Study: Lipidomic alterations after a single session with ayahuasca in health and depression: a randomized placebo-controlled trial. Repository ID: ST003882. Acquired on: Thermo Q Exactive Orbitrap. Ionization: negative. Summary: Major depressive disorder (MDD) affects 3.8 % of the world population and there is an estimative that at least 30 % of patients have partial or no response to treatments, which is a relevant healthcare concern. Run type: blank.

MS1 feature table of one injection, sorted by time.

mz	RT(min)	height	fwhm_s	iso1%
202.0295	11.27	3.6e5	6	-
280.9789	11.27	3.4e5	36	-
905.5848	11.27	3.4e5	16	-
213.0154	11.27	2.8e5	6	-
377.9669	11.27	2.4e5	4	-
195.1028	11.27	1.8e5	4	-
125.0972	11.27	1.7e5	9	-
898.6116	11.28	2.6e5	4	-
170.9111	11.28	2.5e5	5	-
313.1744	11.28	2.5e5	17	-
561.3280	11.28	2.3e5	4	-
475.1748	11.29	2.5e5	24	-
394.2712	11.29	1.9e5	7	-
470.2791	11.31	3.4e5	23	-
964.5518	11.31	2.6e5	4	-
981.6040	11.31	2.4e5	5	-
465.2733	11.31	1.8e5	7	-
306.0266	11.32	2.7e5	13	-
801.5524	11.32	2.5e5	6	-
409.4052	11.32	2.3e5	6	-
343.1400	11.32	2.1e5	15	-
311.2594	11.32	2.0e5	6	-
441.0182	11.32	2.0e5	5	-
270.9262	11.33	3.3e5	13	-
102.8509	11.33	1.7e5	4	-
931.6076	11.34	3.7e5	15	-
447.2710	11.34	3.0e5	21	-
540.3474	11.34	3.0e5	7	-
700.6177	11.34	2.7e5	12	-
1113.5679	11.34	2.6e5	10	-
489.1910	11.34	2.6e5	32	-
800.5562	11.34	2.5e5	8	-
127.0401	11.34	2.5e5	7	-
520.9712	11.34	2.4e5	4	-
365.2361	11.34	2.1e5	28	-
487.2548	11.34	2.0e5	17	-
216.9184	11.34	1.8e5	10	-
782.5912	11.35	3.8e5	17	-
977.9216	11.35	3.1e5	15	-
425.3276	11.35	2.8e5	7	-
341.1610	11.35	2.3e5	4	-
377.1823	11.35	2.2e5	7	-
850.6327	11.37	3.8e5	14	-
483.1738	11.37	2.6e5	4	-
844.8581	11.37	2.5e5	5	-
133.9917	11.37	2.5e5	15	-
859.6181	11.37	2.4e5	4	-
203.9826	11.37	1.8e5	7	-
209.0671	11.38	2.4e5	5	-
432.9507	11.38	2.3e5	9	-
377.2184	11.38	1.7e5	7	-
669.2962	11.39	2.1e5	13	-
224.0232	11.39	2.1e5	14	-
387.2754	11.39	1.8e5	11	-
253.1434	11.40	2.4e5	18	-
198.9755	11.40	2.2e5	14	-
238.9895	11.40	2.1e5	9	-
125.9948	11.40	1.9e5	8	-
141.0225	11.41	3.9e5	6	-
257.2396	11.41	2.7e5	8	-
574.9654	11.41	2.1e5	12	-
144.1110	11.41	2.0e5	8	-
217.0879	11.41	1.7e5	19	-
521.5302	11.43	3.8e5	12	-
885.9009	11.43	2.8e5	8	66
300.0806	11.43	2.6e5	18	-
187.0098	11.43	2.6e5	19	-
341.1604	11.43	1.8e5	4	-
141.0616	11.44	1.8e5	9	-
847.6522	11.45	3.2e5	19	-
358.9619	11.45	3.2e5	66	-
194.9887	11.45	2.6e5	22	-
591.3183	11.45	2.2e5	20	-
396.9827	11.45	1.8e5	9	-
455.2651	11.45	1.6e5	4	-
313.1750	11.46	1.9e5	4	-
351.2519	11.47	2.6e5	17	-
297.0080	11.47	1.8e5	4	-
281.1396	11.47	1.6e5	4	-
444.9847	11.47	1.4e5	4	-
419.2401	11.49	2.5e5	22	-
349.1422	11.49	2.3e5	6	-
443.2287	11.49	2.2e5	13	-
475.2912	11.49	2.0e5	14	-
187.0613	11.49	1.8e5	5	-
517.2653	11.49	1.5e5	3	-
217.0137	11.50	3.4e5	5	-
531.3171	11.50	2.2e5	4	-
112.0768	11.50	1.9e5	8	-
485.3087	11.51	2.3e5	19	-
140.9722	11.51	1.5e5	6	-
717.7492	11.52	3.8e5	8	-
473.2819	11.52	3.4e5	9	-
170.9112	11.52	2.7e5	27	-
139.0765	11.52	2.3e5	14	-
848.6542	11.52	2.3e5	14	-
321.1112	11.53	2.1e5	20	-
222.9520	11.53	1.7e5	9	-
341.2064	11.53	1.7e5	11	-
523.2559	11.55	2.2e5	22	-
297.1346	11.55	2.2e5	12	-
495.2247	11.55	2.1e5	9	-
593.2766	11.55	2.1e5	4	-
182.9886	11.55	2.0e5	6	-
718.7526	11.56	2.4e5	6	-
283.2282	11.56	2.2e5	4	-
178.9782	11.56	2.2e5	9	-
126.9050	11.56	2.1e5	12	-
306.0267	11.56	1.9e5	4	-
520.9711	11.56	1.6e5	12	-
745.7807	11.57	3.7e5	7	-
141.0222	11.57	2.9e5	17	-
369.1280	11.57	2.6e5	18	-
409.3323	11.57	2.3e5	12	-
362.9819	11.58	3.5e5	98	-
445.2079	11.58	2.4e5	17	-
477.2703	11.58	2.4e5	22	-
141.0124	11.58	2.4e5	14	-
577.5925	11.58	2.3e5	11	-
397.1622	11.58	2.3e5	9	-
465.9869	11.58	2.2e5	17	-
297.0083	11.58	2.2e5	5	-
395.1838	11.58	2.1e5	3	-
117.0558	11.58	2.1e5	9	-
467.3741	11.58	1.9e5	5	-
217.0135	11.59	3.6e5	4	-
227.0534	11.59	2.9e5	9	-
591.5718	11.59	2.3e5	7	-
591.6080	11.59	2.3e5	9	-
389.2902	11.59	2.0e5	14	-
759.7957	11.61	3.2e5	9	-
643.5545	11.61	3.1e5	69	-
357.1558	11.61	2.8e5	17	-
382.3410	11.61	2.6e5	13	-
1089.8272	11.61	2.3e5	4	-
137.0608	11.61	2.1e5	24	-
359.2439	11.61	1.9e5	6	-
165.0669	11.61	1.7e5	4	-
321.1555	11.62	2.9e5	72	-
347.2076	11.62	2.3e5	7	-
224.0234	11.62	2.0e5	12	-
409.4051	11.62	1.8e5	4	-
418.2155	11.63	2.8e5	31	-
377.2181	11.63	2.6e5	18	-
489.2330	11.63	2.1e5	9	-
217.0137	11.64	3.3e5	4	-
425.3273	11.64	3.0e5	79	-
337.2051	11.64	2.4e5	3	-
110.9758	11.64	2.1e5	6	-
195.1027	11.64	1.9e5	5	-
261.1707	11.64	1.6e5	8	-
173.0042	11.65	3.3e5	37	-
141.0226	11.65	3.2e5	15	-
621.0013	11.65	3.0e5	40	-
297.1347	11.65	2.6e5	41	-
533.2959	11.65	2.4e5	20	-
391.2339	11.65	2.3e5	12	-
357.2283	11.65	2.2e5	9	-
243.1965	11.65	2.1e5	15	-
387.2388	11.65	2.1e5	14	-
112.0769	11.65	2.1e5	11	-
198.9756	11.65	2.1e5	12	-
787.8270	11.67	3.9e5	4	-
369.1916	11.67	2.6e5	45	-
353.1732	11.67	2.5e5	16	-
255.0877	11.67	2.5e5	6	-
352.2131	11.67	2.4e5	6	-
355.1762	11.67	2.4e5	19	-
319.1398	11.67	2.2e5	39	-
410.1627	11.67	2.2e5	22	-
437.1946	11.67	1.9e5	9	-
605.6239	11.67	1.8e5	7	-
193.9619	11.67	1.6e5	5	-
320.1100	11.68	3.0e5	10	-
801.8425	11.68	2.6e5	6	-
501.2708	11.68	2.3e5	21	-
273.0983	11.68	2.2e5	21	-
369.2645	11.68	2.2e5	13	-
431.1919	11.68	2.1e5	4	-
424.3876	11.68	2.0e5	5	-
201.1498	11.68	1.6e5	6	-
287.1866	11.69	3.9e5	98	-
399.2026	11.69	3.4e5	96	-
419.2652	11.69	3.4e5	37	-
541.3226	11.69	2.4e5	9	-
423.4208	11.69	2.4e5	6	-
231.0874	11.69	2.2e5	16	-
485.3087	11.69	2.2e5	3	-
1163.8945	11.69	2.2e5	14	-
431.2650	11.69	2.2e5	14	-
149.0608	11.69	1.8e5	13	-
459.3272	11.70	3.4e5	69	-
549.5252	11.70	3.2e5	46	-
424.1804	11.70	2.4e5	5	-
329.1970	11.70	2.3e5	19	-
381.1322	11.70	1.9e5	8	-
432.9509	11.70	1.8e5	4	-
394.1735	11.71	3.8e5	110	-
475.1748	11.71	3.2e5	11	-
166.0873	11.71	2.4e5	12	-
297.2071	11.71	2.0e5	8	-
267.1237	11.73	2.9e5	32	-
108.9965	11.73	2.5e5	8	-
668.6024	11.73	2.3e5	16	-
197.0819	11.73	2.0e5	8	-
317.1242	11.73	1.9e5	8	-
141.0533	11.73	1.9e5	17	-
301.0109	11.73	1.9e5	6	-
309.2051	11.74	4.0e5	85	-
343.2490	11.74	1.7e5	7	-
215.1652	11.75	3.7e5	92	-
489.2705	11.75	3.5e5	101	-
269.1395	11.75	3.3e5	111	-
383.3167	11.75	2.6e5	40	-
231.1237	11.75	2.3e5	12	-
467.3739	11.75	2.1e5	6	-
282.2521	11.75	2.1e5	14	-
670.5738	11.76	3.3e5	30	-
509.3528	11.76	3.2e5	33	-
457.2449	11.76	3.2e5	96	-
253.1435	11.76	2.9e5	45	-
396.1465	11.76	2.7e5	24	-
250.9816	11.76	2.7e5	6	-
443.2285	11.76	2.4e5	77	-
357.2283	11.76	2.2e5	4	-
341.2063	11.76	2.1e5	15	-
315.2539	11.76	2.0e5	9	-
591.3189	11.76	1.9e5	4	-
585.3306	11.76	1.7e5	9	-
373.2232	11.77	3.3e5	63	-
343.2123	11.77	3.2e5	88	-
382.3409	11.77	2.7e5	7	-
469.1574	11.77	2.3e5	25	-
471.2596	11.77	2.2e5	13	-
392.1565	11.77	2.0e5	9	-
245.1756	11.77	1.8e5	7	-
455.2652	11.77	1.7e5	10	-
397.2240	11.77	1.7e5	4	-
417.3225	11.79	3.9e5	77	-
158.1267	11.79	3.6e5	119	-
367.2853	11.79	3.4e5	91	-
187.1339	11.79	3.2e5	100	-
371.2802	11.79	2.7e5	7	-
457.9985	11.79	2.0e5	6	-
410.1625	11.79	2.0e5	5	-
520.9704	11.79	1.9e5	7	-
353.2159	11.79	1.8e5	18	-
200.1737	11.80	3.8e5	26	-
547.3119	11.80	3.4e5	51	-
313.2749	11.80	2.5e5	12	-
247.1186	11.80	1.8e5	8	-
126.9051	11.80	1.7e5	5	-
429.2130	11.81	3.8e5	97	-
387.1662	11.81	3.7e5	58	-
379.1976	11.81	3.2e5	93	-
137.0607	11.81	2.6e5	63	-
214.1087	11.81	2.4e5	5	-
465.9869	11.81	1.8e5	4	-
293.0798	11.81	1.6e5	5	-
271.1916	11.82	3.9e5	72	-
214.1531	11.82	2.6e5	45	-
243.1965	11.82	2.3e5	9	-
381.1683	11.82	2.1e5	10	-
461.3119	11.82	1.8e5	8	-
338.2396	11.84	3.7e5	98	-
172.1424	11.84	3.1e5	119	-
545.3330	11.84	2.8e5	5	-
391.2338	11.84	2.3e5	13	-
415.2703	11.84	2.1e5	22	-
264.1605	11.84	2.1e5	9	-
291.1451	11.84	1.9e5	14	-
355.2490	11.84	1.7e5	5	-
327.1450	11.85	3.5e5	59	-
197.9632	11.85	3.2e5	58	-
401.2544	11.85	2.9e5	61	-
491.2484	11.85	2.5e5	22	-
427.3062	11.85	2.3e5	7	-
419.2396	11.85	2.2e5	4	-
144.1110	11.85	2.0e5	5	-
413.2908	11.85	1.9e5	9	-
489.2331	11.85	1.9e5	8	-
270.2522	11.86	3.8e5	81	-
141.0124	11.86	2.5e5	20	-
533.2958	11.86	2.4e5	5	-
187.0611	11.86	2.3e5	15	-
277.1292	11.86	2.0e5	5	-
355.3218	11.86	1.7e5	9	-
149.0607	11.87	2.5e5	4	-
309.1111	11.87	2.3e5	9	-
110.9758	11.87	2.2e5	10	-
203.0927	11.87	2.2e5	5	-
353.2699	11.87	2.2e5	17	-
100.9336	11.87	2.0e5	14	-
537.4884	11.88	1.7e5	19	-
475.2550	11.89	3.8e5	103	-
403.2700	11.89	3.1e5	90	-
470.2801	11.89	2.3e5	15	-
352.2129	11.89	2.0e5	9	-
150.0019	11.89	2.0e5	15	-
135.0452	11.91	3.0e5	56	-
431.2651	11.91	2.4e5	29	-
495.4420	11.91	2.3e5	9	-
337.1424	11.91	2.1e5	14	-
459.2239	11.91	1.8e5	4	-
419.2282	11.92	3.8e5	45	-
507.4781	11.92	3.6e5	138	-
429.2494	11.92	3.5e5	100	-
280.9788	11.92	3.1e5	37	-
355.2854	11.92	3.0e5	71	-
447.2238	11.92	3.0e5	63	-
271.1553	11.92	2.9e5	81	-
531.3171	11.92	2.6e5	64	-
315.2541	11.92	2.6e5	24	-
485.3084	11.92	2.4e5	30	-
387.2752	11.92	2.4e5	19	-
668.6022	11.92	2.4e5	3	-
432.9509	11.92	2.4e5	9	-
340.2937	11.92	2.3e5	35	-
371.2801	11.92	2.3e5	13	-
355.2126	11.92	2.1e5	25	-
325.1656	11.92	2.0e5	7	-
166.0873	11.92	1.9e5	6	-
591.5713	11.92	1.9e5	11	-
153.0227	11.92	1.7e5	3	-
323.2208	11.93	3.7e5	109	-
296.0654	11.93	3.5e5	16	-
217.0138	11.93	3.3e5	12	-
397.3321	11.93	3.0e5	26	-
487.2908	11.93	2.7e5	82	-
353.3062	11.93	2.7e5	26	-
385.2234	11.93	2.7e5	28	-
461.2757	11.93	2.7e5	62	-
385.2597	11.93	2.6e5	71	-
141.0921	11.93	2.3e5	11	-
314.1685	11.93	2.2e5	14	-
221.1546	11.93	2.0e5	6	-
194.9886	11.93	1.9e5	8	-
197.0440	11.93	1.7e5	8	-
125.0972	11.94	2.9e5	112	-
159.1026	11.94	2.7e5	88	-
267.2331	11.94	2.4e5	28	-
281.1744	11.94	2.4e5	35	-
409.4049	11.94	2.3e5	54	-
247.1187	11.94	2.1e5	6	-
452.2140	11.94	1.9e5	6	-
195.1026	11.94	1.8e5	6	-
473.2391	11.95	3.8e5	87	-
127.0400	11.95	3.1e5	59	-
447.2716	11.95	2.9e5	6	-
295.0953	11.95	2.1e5	8	-
478.2293	11.95	2.0e5	7	-
383.2440	11.95	1.9e5	10	-
151.0400	11.97	3.5e5	91	-
445.2079	11.97	2.7e5	46	-
345.1919	11.98	3.9e5	43	-
325.2384	11.98	3.7e5	97	-
261.1344	11.98	2.7e5	42	-
236.1055	11.98	2.2e5	7	-
499.2917	11.98	1.7e5	8	-
401.1815	11.99	3.4e5	64	-
319.1763	11.99	3.3e5	76	-
355.1761	11.99	3.2e5	40	-
501.3069	11.99	2.4e5	44	-
343.1397	11.99	2.3e5	25	-
231.1239	11.99	2.1e5	9	-
309.1531	11.99	2.1e5	7	-
197.1184	11.99	2.0e5	8	-
409.3321	12.00	2.9e5	55	-
359.2439	12.00	2.8e5	25	-
245.1757	12.00	2.0e5	7	-
295.1539	12.00	1.9e5	8	-
392.1563	12.00	1.8e5	3	-
441.3219	12.00	1.8e5	9	-
313.1295	12.02	3.1e5	109	-
139.0765	12.02	2.8e5	84	-
621.0012	12.02	2.6e5	7	-
349.1421	12.02	2.6e5	16	-
165.0669	12.02	2.4e5	41	-
517.2647	12.02	2.1e5	8	-
389.2902	12.02	2.1e5	25	-
126.9050	12.02	2.1e5	15	-
443.0453	12.02	1.9e5	9	-
382.3409	12.02	1.9e5	7	-
225.1497	12.02	1.8e5	8	-
325.1422	12.02	1.8e5	8	-
257.2123	12.03	3.8e5	68	-
127.0765	12.03	3.7e5	89	-
467.3740	12.03	2.4e5	29	-
264.1607	12.03	1.9e5	9	-
422.2054	12.03	1.8e5	8	-
345.2283	12.04	3.9e5	102	-
473.2829	12.04	3.5e5	5	-
173.0819	12.04	3.5e5	85	-
256.2001	12.04	3.2e5	85	-
375.2388	12.04	3.1e5	77	-
311.1269	12.04	3.0e5	98	-
214.1086	12.04	2.8e5	9	-
351.2518	12.04	2.2e5	33	-
469.1578	12.04	1.7e5	13	-
461.2395	12.05	3.8e5	70	-
